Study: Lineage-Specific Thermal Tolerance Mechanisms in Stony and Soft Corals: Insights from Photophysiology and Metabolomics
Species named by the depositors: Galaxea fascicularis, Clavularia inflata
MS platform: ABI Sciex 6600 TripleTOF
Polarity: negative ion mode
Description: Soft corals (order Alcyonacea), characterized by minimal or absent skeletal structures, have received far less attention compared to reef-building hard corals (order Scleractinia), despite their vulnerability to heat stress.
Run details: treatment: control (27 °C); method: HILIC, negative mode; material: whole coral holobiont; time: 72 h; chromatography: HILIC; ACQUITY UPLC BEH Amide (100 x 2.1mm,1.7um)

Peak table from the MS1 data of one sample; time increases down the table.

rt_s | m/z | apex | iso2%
53 | 567.198 | 4.8e3 | -
53 | 162.840 | 2.6e3 | -
53 | 158.843 | 2.6e3 | -
53 | 545.210 | 2.4e3 | -
53 | 81.345 | 2.3e3 | -
53 | 184.821 | 2.2e3 | -
54 | 178.843 | 1.7e4 | -
54 | 378.228 | 1.3e4 | -
54 | 479.213 | 7.3e3 | -
54 | 565.197 | 4.5e3 | -
54 | 160.841 | 4.5e3 | -
54 | 482.101 | 4.2e3 | -
54 | 321.239 | 4.1e3 | -
54 | 891.411 | 4.1e3 | -
54 | 362.195 | 3.8e3 | -
54 | 497.994 | 2.7e3 | -
54 | 142.916 | 2.7e3 | -
54 | 79.341 | 2.1e3 | -
55 | 443.175 | 2.1e4 | 104
55 | 303.096 | 1.5e4 | -
55 | 888.496 | 1.3e4 | -
55 | 861.464 | 5.2e3 | -
55 | 881.511 | 5.2e3 | -
55 | 879.520 | 5.2e3 | -
55 | 315.911 | 4.3e3 | -
55 | 823.486 | 3.4e3 | -
55 | 645.240 | 3.0e3 | -
55 | 418.183 | 1.6e4 | -
55 | 1015.476 | 7.2e3 | -
55 | 378.128 | 5.7e3 | -
55 | 1041.483 | 5.5e3 | -
55 | 858.460 | 4.2e3 | -
55 | 222.764 | 3.0e3 | -
55 | 852.606 | 2.8e3 | -
55 | 168.029 | 2.2e3 | -
55 | 354.013 | 2.1e3 | -
56 | 937.510 | 9.0e3 | -
56 | 479.038 | 8.7e3 | -
56 | 887.483 | 7.5e3 | -
56 | 384.027 | 7.3e3 | -
56 | 191.018 | 5.9e3 | -
56 | 238.752 | 4.3e3 | -
56 | 818.460 | 3.0e3 | -
56 | 379.238 | 2.9e3 | -
56 | 313.914 | 2.8e3 | -
56 | 902.550 | 2.6e3 | -
56 | 916.532 | 2.5e3 | -
56 | 169.849 | 2.2e3 | -
57 | 393.137 | 1.5e4 | -
57 | 492.066 | 1.3e4 | -
57 | 843.492 | 8.9e3 | -
57 | 890.507 | 8.2e3 | -
57 | 884.475 | 6.0e3 | -
57 | 467.180 | 6.0e3 | -
57 | 832.578 | 5.0e3 | -
57 | 408.804 | 4.7e3 | -
57 | 293.137 | 3.6e3 | -
57 | 297.242 | 3.0e3 | -
57 | 397.119 | 2.9e3 | -
57 | 420.251 | 2.6e3 | -
57 | 369.016 | 2.5e3 | -
57 | 297.169 | 2.3e4 | -
57 | 872.506 | 1.7e4 | -
57 | 348.182 | 1.7e4 | -
57 | 419.253 | 1.6e4 | -
57 | 206.989 | 1.1e4 | -
57 | 299.257 | 9.4e3 | -
57 | 595.221 | 9.2e3 | -
57 | 873.509 | 8.8e3 | -
57 | 477.163 | 5.5e3 | -
57 | 256.994 | 4.4e3 | -
57 | 240.750 | 3.9e3 | -
57 | 802.430 | 3.4e3 | -
57 | 721.499 | 3.1e3 | -
58 | 1039.476 | 2.5e4 | -
58 | 343.225 | 2.0e4 | -
58 | 886.480 | 1.2e4 | -
58 | 475.158 | 1.1e4 | -
58 | 862.486 | 1.1e4 | -
58 | 477.045 | 1.0e4 | -
58 | 321.107 | 9.5e3 | -
58 | 835.445 | 5.9e3 | -
58 | 820.471 | 5.5e3 | -
58 | 439.143 | 5.4e3 | -
58 | 918.540 | 4.3e3 | -
58 | 861.477 | 4.1e3 | -
58 | 447.127 | 4.1e3 | -
58 | 350.197 | 3.6e3 | -
58 | 449.132 | 3.0e3 | -
58 | 328.928 | 3.0e3 | -
58 | 316.959 | 2.1e3 | -
58 | 361.235 | 2.3e4 | -
58 | 410.218 | 1.7e4 | -
58 | 291.194 | 1.5e4 | -
58 | 834.443 | 1.3e4 | -
58 | 571.236 | 1.1e4 | -
58 | 1012.462 | 1.1e4 | -
58 | 441.145 | 9.8e3 | -
58 | 605.271 | 8.5e3 | -
58 | 856.630 | 4.1e3 | -
58 | 218.045 | 3.9e3 | -
58 | 330.928 | 3.6e3 | -
58 | 463.032 | 2.3e3 | -
58 | 140.918 | 2.1e3 | -
59 | 1013.461 | 1.9e4 | -
59 | 391.222 | 1.7e4 | -
59 | 258.981 | 1.6e4 | -
59 | 260.978 | 1.5e4 | -
59 | 836.463 | 9.9e3 | -
59 | 822.484 | 7.6e3 | -
59 | 569.225 | 6.0e3 | -
59 | 573.242 | 5.5e3 | -
59 | 880.507 | 5.3e3 | -
59 | 889.508 | 5.0e3 | -
59 | 431.130 | 3.7e3 | -
59 | 367.021 | 2.8e3 | -
59 | 167.850 | 1.8e3 | -
60 | 284.960 | 2.2e4 | -
60 | 286.958 | 1.9e4 | -
60 | 267.981 | 1.5e4 | -
60 | 890.555 | 1.5e4 | -
60 | 1040.477 | 1.4e4 | -
60 | 878.531 | 1.2e4 | -
60 | 397.989 | 3.4e3 | -
60 | 991.483 | 3.3e3 | -
60 | 1017.489 | 3.3e3 | -
60 | 738.500 | 2.9e3 | -
60 | 561.241 | 2.6e3 | -
60 | 573.316 | 2.3e3 | -
60 | 301.215 | 2.9e4 | -
60 | 415.143 | 2.5e4 | 80
60 | 1037.472 | 2.4e4 | -
60 | 1011.458 | 1.9e4 | -
60 | 481.197 | 1.3e4 | -
60 | 892.563 | 1.1e4 | -
60 | 703.190 | 9.4e3 | -
60 | 838.478 | 8.2e3 | -
60 | 824.501 | 6.4e3 | -
60 | 840.495 | 5.3e3 | -
60 | 257.227 | 4.5e3 | -
60 | 1035.453 | 4.3e3 | -
60 | 833.449 | 4.2e3 | -
60 | 275.042 | 3.6e3 | -
60 | 815.497 | 3.3e3 | -
61 | 368.015 | 2.0e4 | -
61 | 269.980 | 1.7e4 | -
61 | 481.194 | 1.5e4 | -
61 | 479.195 | 1.4e4 | -
61 | 864.548 | 1.2e4 | -
61 | 878.542 | 1.2e4 | -
61 | 569.294 | 1.1e4 | -
61 | 226.307 | 9.6e3 | -
61 | 885.476 | 8.9e3 | -
61 | 837.472 | 8.8e3 | -
61 | 463.131 | 8.2e3 | -
61 | 473.150 | 7.6e3 | -
61 | 465.125 | 6.8e3 | -
61 | 888.539 | 4.3e3 | -
61 | 413.130 | 3.9e3 | -
61 | 812.459 | 3.7e3 | -
61 | 813.570 | 2.7e3 | -
61 | 792.548 | 2.6e3 | -
61 | 1016.483 | 2.3e3 | -
62 | 571.307 | 2.4e4 | -
62 | 366.016 | 1.8e4 | -
62 | 299.199 | 1.3e4 | -
62 | 994.595 | 8.1e3 | -
62 | 862.525 | 6.9e3 | -
62 | 155.070 | 5.6e3 | -
62 | 830.606 | 4.8e3 | -
62 | 222.986 | 3.7e3 | -
62 | 513.295 | 3.3e3 | -
62 | 364.110 | 3.1e3 | -
62 | 230.997 | 3.1e3 | -
62 | 379.116 | 2.4e3 | -
62 | 746.507 | 2.1e3 | -
62 | 824.573 | 2.9e4 | -
62 | 393.224 | 1.3e4 | -
62 | 772.506 | 9.4e3 | -
62 | 727.283 | 8.2e3 | -
62 | 235.132 | 8.1e3 | -
62 | 547.262 | 6.6e3 | -
62 | 840.563 | 6.2e3 | -
62 | 549.263 | 3.7e3 | -
62 | 799.556 | 2.7e3 | -
63 | 865.506 | 3.1e4 | 26
63 | 241.071 | 2.7e4 | -
63 | 383.205 | 2.0e4 | -
63 | 129.055 | 1.9e4 | -
63 | 852.602 | 1.3e4 | -
63 | 868.603 | 6.9e3 | -
63 | 829.613 | 3.8e3 | -
63 | 384.280 | 3.0e3 | -
63 | 282.102 | 2.9e3 | -
63 | 387.250 | 2.8e3 | -
63 | 815.561 | 2.3e3 | -
63 | 855.621 | 1.9e4 | -
63 | 804.557 | 1.6e4 | -
63 | 832.570 | 1.5e4 | -
63 | 1017.562 | 1.2e4 | -
63 | 230.022 | 1.1e4 | -
63 | 844.591 | 9.4e3 | -
63 | 757.493 | 8.9e3 | -
63 | 810.638 | 8.8e3 | -
63 | 842.584 | 7.4e3 | -
63 | 859.607 | 7.4e3 | -
63 | 725.282 | 7.3e3 | -
63 | 175.007 | 5.9e3 | -
63 | 269.210 | 5.6e3 | -
63 | 995.590 | 5.4e3 | -
63 | 817.563 | 5.3e3 | -
63 | 808.618 | 4.7e3 | -
63 | 997.547 | 4.5e3 | -
63 | 896.626 | 4.5e3 | -
63 | 866.581 | 4.2e3 | -
63 | 850.589 | 4.1e3 | -
63 | 267.146 | 4.1e3 | -
63 | 779.557 | 4.0e3 | -
63 | 870.608 | 3.7e3 | -
63 | 801.564 | 3.5e3 | -
63 | 820.555 | 3.3e3 | -
63 | 996.605 | 3.1e3 | -
63 | 781.584 | 2.9e3 | -
63 | 716.510 | 2.6e3 | -
63 | 659.502 | 2.6e3 | -
63 | 131.034 | 2.5e3 | -
63 | 318.955 | 2.4e3 | -
64 | 782.606 | 8.6e3 | -
64 | 796.624 | 4.0e3 | -
64 | 681.481 | 2.5e3 | -
65 | 383.277 | 1.4e4 | -
65 | 860.595 | 9.6e3 | -
65 | 182.997 | 8.5e3 | -
65 | 293.174 | 8.2e3 | -
65 | 744.477 | 5.3e3 | -
65 | 241.011 | 2.8e3 | -
65 | 311.999 | 2.4e3 | -
65 | 245.032 | 3.2e4 | -
65 | 315.194 | 1.7e4 | -
65 | 251.127 | 1.4e4 | -
65 | 596.440 | 6.7e3 | -
65 | 418.221 | 5.0e3 | -
65 | 454.244 | 5.0e3 | -
65 | 233.117 | 4.8e3 | -
65 | 874.535 | 4.5e3 | -
65 | 96.960 | 4.3e3 | -
65 | 393.260 | 3.6e3 | -
65 | 820.570 | 2.9e3 | -
65 | 222.077 | 2.6e3 | -
65 | 241.009 | 2.5e3 | -
65 | 189.127 | 2.5e3 | -
65 | 921.553 | 2.3e3 | -
65 | 259.014 | 2.0e3 | -
66 | 284.990 | 4.9e3 | -
66 | 247.132 | 3.8e3 | -
66 | 145.013 | 3.7e3 | -
66 | 222.989 | 2.9e3 | -
66 | 194.045 | 2.6e3 | -
66 | 317.088 | 2.5e3 | -
66 | 788.531 | 2.3e3 | -
67 | 839.490 | 1.2e4 | -
67 | 645.355 | 1.1e4 | -
67 | 169.013 | 4.7e3 | -
67 | 597.319 | 4.4e3 | -
67 | 205.034 | 3.5e3 | -
67 | 334.162 | 2.6e3 | -
67 | 600.297 | 2.5e3 | -
67 | 332.265 | 2.4e3 | -
67 | 85.029 | 2.1e3 | -
67 | 829.569 | 2.8e4 | -
67 | 283.262 | 2.6e4 | -
67 | 157.122 | 1.3e4 | -
67 | 681.335 | 9.7e3 | 33
67 | 754.565 | 6.5e3 | -
67 | 708.351 | 6.3e3 | -
67 | 416.207 | 6.1e3 | -
67 | 819.579 | 4.8e3 | -
67 | 817.520 | 3.6e3 | -
67 | 279.231 | 3.4e3 | -
67 | 719.185 | 3.3e3 | -
67 | 244.047 | 3.2e3 | -
67 | 377.153 | 2.9e3 | -
67 | 323.078 | 2.5e3 | -
67 | 243.013 | 2.5e3 | -
68 | 184.133 | 1.7e4 | -
68 | 371.194 | 5.4e3 | -
68 | 219.174 | 4.2e3 | -
68 | 327.230 | 4.2e3 | -
68 | 417.219 | 4.1e3 | -
68 | 668.200 | 3.8e3 | -
68 | 339.194 | 3.7e3 | -
68 | 838.482 | 3.1e3 | -
68 | 246.035 | 2.5e3 | -
68 | 340.116 | 2.0e3 | -
68 | 212.056 | 1.8e3 | -
68 | 460.276 | 1.7e3 | -
69 | 171.076 | 1.1e4 | -
69 | 210.022 | 8.7e3 | -
69 | 221.117 | 5.4e3 | -
69 | 397.126 | 5.3e3 | -
69 | 143.107 | 4.2e3 | -
69 | 273.080 | 3.8e3 | -
69 | 325.192 | 3.6e3 | -
69 | 553.264 | 3.2e3 | -
69 | 201.026 | 2.6e3 | -
69 | 222.040 | 2.5e3 | -
69 | 119.975 | 2.4e3 | -
69 | 137.024 | 2.4e3 | -
69 | 369.179 | 2.3e3 | -
69 | 126.055 | 2.1e3 | -
69 | 96.009 | 2.1e3 | -
69 | 169.051 | 2.1e3 | -
69 | 332.191 | 1.9e3 | -
69 | 237.032 | 2.7e4 | -
69 | 802.552 | 1.7e4 | -
69 | 228.122 | 1.7e4 | -
69 | 483.112 | 1.5e4 | -
69 | 726.544 | 1.3e4 | -
69 | 137.060 | 1.2e4 | -
69 | 114.935 | 1.2e4 | -
69 | 99.925 | 1.1e4 | -
69 | 269.059 | 1.0e4 | -
69 | 277.116 | 9.2e3 | -
69 | 256.235 | 8.0e3 | -
69 | 169.086 | 6.5e3 | -
69 | 840.575 | 5.9e3 | -
69 | 896.600 | 5.2e3 | -
69 | 406.223 | 4.5e3 | -
69 | 430.204 | 4.4e3 | -
69 | 762.518 | 4.0e3 | -
69 | 841.507 | 4.0e3 | -
69 | 628.429 | 3.8e3 | -
69 | 806.566 | 3.8e3 | -
69 | 220.145 | 3.8e3 | -
69 | 219.101 | 3.1e3 | -
69 | 139.076 | 3.0e3 | -
69 | 811.460 | 2.9e3 | -
69 | 231.098 | 2.8e3 | -
69 | 717.189 | 2.7e3 | -
69 | 185.153 | 2.6e3 | -
69 | 100.930 | 2.5e3 | -
69 | 428.192 | 2.3e3 | -
69 | 127.003 | 1.9e3 | -
69 | 216.045 | 1.8e3 | -
70 | 819.525 | 9.5e3 | -
70 | 349.234 | 8.0e3 | -
70 | 267.195 | 7.1e3 | -
70 | 868.597 | 5.2e3 | -
70 | 117.928 | 5.2e3 | -
70 | 250.071 | 5.1e3 | -
70 | 244.043 | 4.6e3 | -
70 | 357.203 | 4.2e3 | -
70 | 292.120 | 3.9e3 | -
70 | 788.475 | 2.8e3 | -
70 | 178.050 | 2.8e3 | -
70 | 193.122 | 2.7e3 | -
70 | 255.017 | 2.5e3 | -
70 | 838.557 | 2.5e3 | -
70 | 180.032 | 2.4e3 | -
70 | 205.086 | 2.2e3 | -
70 | 95.952 | 1.9e3 | -
71 | 221.066 | 7.1e3 | -
71 | 171.138 | 6.4e3 | -
71 | 172.024 | 4.3e3 | -
71 | 282.060 | 2.7e3 | -
71 | 175.112 | 2.4e3 | -
71 | 250.143 | 6.9e3 | -
71 | 527.249 | 3.2e3 | -
71 | 971.530 | 3.1e3 | -
71 | 199.061 | 2.0e3 | -
72 | 637.261 | 1.9e4 | 14
72 | 673.238 | 1.5e4 | 40
72 | 700.256 | 1.3e4 | -
72 | 789.478 | 8.0e3 | -
72 | 593.231 | 6.1e3 | -
72 | 415.176 | 5.9e3 | -
72 | 403.258 | 5.5e3 | -
72 | 817.509 | 5.0e3 | -
72 | 293.209 | 4.5e3 | -
72 | 508.227 | 2.8e3 | -
72 | 437.070 | 2.7e3 | -
72 | 498.270 | 2.3e3 | -
72 | 207.050 | 1.9e3 | -
73 | 769.493 | 2.5e4 | -
73 | 124.040 | 8.9e3 | -
73 | 347.218 | 8.2e3 | -
73 | 396.203 | 7.0e3 | -
73 | 227.200 | 7.0e3 | -
73 | 785.444 | 6.5e3 | -
73 | 787.460 | 6.4e3 | -
73 | 300.042 | 6.2e3 | -
73 | 175.022 | 5.2e3 | -
73 | 243.050 | 5.1e3 | -
73 | 823.543 | 4.5e3 | -
73 | 214.071 | 3.3e3 | -
73 | 647.445 | 3.2e3 | -
73 | 198.065 | 2.9e3 | -
73 | 648.452 | 2.8e3 | -
73 | 325.026 | 2.7e3 | -
73 | 397.254 | 2.4e3 | -
